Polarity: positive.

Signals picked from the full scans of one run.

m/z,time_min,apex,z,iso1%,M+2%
620.594,4.07,6.0e5,-,-,-
621.787,4.07,5.0e5,-,-,-
621.383,4.07,4.5e5,-,-,-
620.797,4.07,4.2e5,-,-,-
771.235,4.07,3.8e5,-,-,-
629.397,4.07,3.6e5,-,-,-
620.394,4.07,3.1e5,-,-,-
772.471,4.07,3.1e5,-,-,-
622.780,4.07,3.0e5,-,-,-
617.191,4.07,2.7e5,-,-,-
618.378,4.07,2.1e5,-,-,-
621.000,4.07,2.1e5,-,-,-
770.981,4.07,2.0e5,2,151,-
617.975,4.07,2.0e5,-,-,-
771.734,4.07,1.7e5,-,-,-
623.359,4.07,1.5e5,1,57,-
630.391,4.08,5.8e5,-,-,-
630.591,4.08,4.5e5,1,64,-
630.190,4.08,4.2e5,-,-,-
629.603,4.08,4.0e5,-,-,-
782.237,4.08,3.3e5,2,50,-
622.378,4.08,3.0e5,-,-,-
782.490,4.08,2.9e5,-,-,-
631.185,4.08,2.8e5,-,-,-
625.993,4.08,2.5e5,-,-,-
629.197,4.08,2.5e5,-,-,-
626.197,4.08,2.1e5,-,-,-
630.792,4.08,2.0e5,-,-,-
626.781,4.08,2.0e5,-,-,-
627.184,4.08,1.9e5,-,-,-
629.800,4.08,1.8e5,-,-,-
781.987,4.08,1.8e5,-,-,-
619.381,4.08,1.5e5,-,-,-
766.973,4.08,1.5e5,2,111,-
529.158,4.08,1.5e5,2,51,-
626.383,4.08,1.4e5,-,-,-
639.195,4.08,4.9e5,1,67,29
639.395,4.08,4.4e5,-,-,-
638.993,4.08,4.4e5,-,-,-
638.206,4.08,4.3e5,-,-,-
